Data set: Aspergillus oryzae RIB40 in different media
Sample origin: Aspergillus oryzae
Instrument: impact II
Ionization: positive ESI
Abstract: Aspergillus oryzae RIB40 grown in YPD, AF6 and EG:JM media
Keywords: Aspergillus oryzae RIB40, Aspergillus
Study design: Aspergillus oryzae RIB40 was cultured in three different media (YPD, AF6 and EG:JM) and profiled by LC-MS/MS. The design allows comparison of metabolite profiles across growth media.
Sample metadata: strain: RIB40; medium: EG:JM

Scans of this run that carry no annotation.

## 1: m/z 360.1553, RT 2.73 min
**Very strong (60-100%)** 158.091 / 209.052
**Strong (25-60%)** 183.087 / 185.051 / 195.145 / 201.119
**Medium (5-25%)** 167.040 / 181.057 / 181.129 / 227.062

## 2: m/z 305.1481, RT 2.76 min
**Very strong (60-100%)** 162.087 / 208.093
**Strong (25-60%)** 112.071 / 144.076
**Medium (5-25%)** 134.091 / 146.091 / 163.090 / 209.097 / 213.135 / 259.142

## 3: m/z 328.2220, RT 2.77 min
**Very strong (60-100%)** 169.129 / 183.109
**Medium (5-25%)** 151.082 / 184.111 / 195.109 / 197.125 / 225.155 / 239.100 / 240.108 / 300.145

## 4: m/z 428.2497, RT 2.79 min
**Very strong (60-100%)** 264.121 / 389.171
**Strong (25-60%)** 265.125 / 341.149
**Medium (5-25%)** 198.087 / 246.110 / 247.116 / 263.138 / 342.153 / 390.173

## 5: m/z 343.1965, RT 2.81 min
**Very strong (60-100%)** 208.141 / 254.148 / 343.197
**Strong (25-60%)** 184.104 / 209.125 / 228.168 / 255.132 / 272.159 / 325.186
**Medium (5-25%)** 297.190

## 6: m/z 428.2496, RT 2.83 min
**Very strong (60-100%)** 264.121 / 341.148
**Strong (25-60%)** 389.171
**Medium (5-25%)** 155.066 / 175.091 / 246.110 / 263.137 / 265.124 / 342.150 / 390.174

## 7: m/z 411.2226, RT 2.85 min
**Very strong (60-100%)** 232.114 / 323.195
**Strong (25-60%)** 164.103 / 212.124 / 230.135 / 233.118 / 324.198
**Medium (5-25%)** 213.127 / 231.139 / 277.189

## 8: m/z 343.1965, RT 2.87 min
**Very strong (60-100%)** 208.141 / 254.147 / 343.196
**Strong (25-60%)** 184.104 / 209.125 / 228.168 / 255.131 / 272.159 / 297.190 / 325.186

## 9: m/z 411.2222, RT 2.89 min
**Very strong (60-100%)** 232.115
**Strong (25-60%)** 233.119 / 323.196
**Medium (5-25%)** 164.102 / 196.130 / 210.108 / 212.125 / 214.104 / 230.135 / 324.198

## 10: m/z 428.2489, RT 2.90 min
**Very strong (60-100%)** 264.121 / 341.148
**Strong (25-60%)** 198.087 / 246.110 / 389.171
**Medium (5-25%)** 133.080 / 205.078 / 265.124 / 342.153 / 390.173

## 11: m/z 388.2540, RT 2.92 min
**Very strong (60-100%)** 149.018
**Strong (25-60%)** 133.081 / 219.157 / 275.137 / 385.139
**Medium (5-25%)** 177.107 / 194.112 / 214.102 / 239.135 / 367.198

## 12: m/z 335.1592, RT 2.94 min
**Very strong (60-100%)** 142.081 / 192.098
**Strong (25-60%)** 152.065 / 238.104
**Medium (5-25%)** 143.085 / 162.087 / 193.100 / 208.094 / 220.093 / 239.109

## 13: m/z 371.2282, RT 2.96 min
**Very strong (60-100%)** 172.107 / 182.092
**Strong (25-60%)** 167.113 / 181.092 / 183.109 / 201.119 / 208.094 / 225.168 / 227.136 / 269.138

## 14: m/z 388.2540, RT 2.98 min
**Very strong (60-100%)** 133.081
**Strong (25-60%)** 149.018 / 177.107
**Medium (5-25%)** 134.083 / 167.149 / 181.130 / 223.141 / 227.135 / 258.095 / 385.186

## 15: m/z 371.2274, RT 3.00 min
**Very strong (60-100%)** 133.081 / 162.049 / 167.113 / 169.164 / 172.106 / 182.092 / 183.108 / 195.085 / 209.125 / 213.122

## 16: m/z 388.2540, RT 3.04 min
**Very strong (60-100%)** 133.080
**Strong (25-60%)** 149.018 / 177.108
**Medium (5-25%)** 227.135 / 230.097 / 239.143 / 241.149 / 263.142 / 307.166 / 327.143

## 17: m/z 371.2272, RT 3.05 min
**Very strong (60-100%)** 183.109 / 261.117
**Strong (25-60%)** 178.156 / 181.055 / 193.129 / 195.083 / 209.052 / 214.103 / 225.165 / 237.063

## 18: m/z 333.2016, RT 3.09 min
**Very strong (60-100%)** 331.164
**Strong (25-60%)** 165.098 / 183.108
**Medium (5-25%)** 114.087 / 136.071 / 142.081 / 164.066 / 174.108 / 192.097 / 214.140

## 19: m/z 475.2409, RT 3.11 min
**Very strong (60-100%)** 201.119
**Strong (25-60%)** 229.114 / 245.074 / 263.084 / 344.144
**Medium (5-25%)** 132.096 / 185.161 / 192.029 / 217.080 / 221.088

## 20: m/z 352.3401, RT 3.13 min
**Very strong (60-100%)** 181.093 / 193.095 / 194.090 / 205.094 / 223.106 / 227.196 / 241.118 / 245.087 / 249.121 / 269.146

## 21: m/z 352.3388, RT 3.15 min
**Very strong (60-100%)** 136.071 / 156.074 / 217.094 / 269.148
**Strong (25-60%)** 201.097 / 209.125 / 225.102 / 249.120 / 251.137 / 277.167

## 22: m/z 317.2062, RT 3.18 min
**Very strong (60-100%)** 273.179
**Strong (25-60%)** 189.120 / 255.167
**Medium (5-25%)** 126.086 / 143.113 / 158.113 / 256.261 / 271.200 / 274.182 / 315.189

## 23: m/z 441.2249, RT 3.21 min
**Very strong (60-100%)** 230.136 / 357.181
**Strong (25-60%)** 164.103 / 166.082 / 212.125 / 229.150 / 231.138 / 292.115 / 358.185
**Medium (5-25%)** 197.125

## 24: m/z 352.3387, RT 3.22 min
**Very strong (60-100%)** 209.125 / 251.137
**Strong (25-60%)** 269.147
**Medium (5-25%)** 136.071 / 164.077 / 209.100 / 210.129 / 252.137 / 277.164 / 323.170

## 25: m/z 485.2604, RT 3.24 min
**Very strong (60-100%)** 197.124 / 243.131
**Medium (5-25%)** 132.097 / 198.128 / 225.120 / 244.134

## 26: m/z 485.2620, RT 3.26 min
**Very strong (60-100%)** 197.125 / 243.131
**Medium (5-25%)** 132.097 / 198.128 / 225.120 / 244.135

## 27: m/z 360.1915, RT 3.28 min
**Very strong (60-100%)** 209.980 / 222.109 / 263.136
**Strong (25-60%)** 183.965 / 192.098 / 208.998 / 214.103 / 227.008 / 255.002 / 357.192

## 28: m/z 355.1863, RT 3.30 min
**Very strong (60-100%)** 209.125 / 251.136 / 355.186
**Medium (5-25%)** 210.128 / 214.104 / 241.118 / 252.141 / 255.004 / 263.138 / 269.148

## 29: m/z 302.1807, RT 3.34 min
**Very strong (60-100%)** 181.128 / 197.123 / 201.094 / 239.079
**Strong (25-60%)** 120.077 / 144.097 / 172.857 / 175.115 / 243.130 / 283.106

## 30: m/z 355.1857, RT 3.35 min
**Very strong (60-100%)** 251.136 / 355.185
**Strong (25-60%)** 209.124
**Medium (5-25%)** 212.122 / 214.104 / 241.115 / 252.139 / 263.138 / 269.147 / 337.174
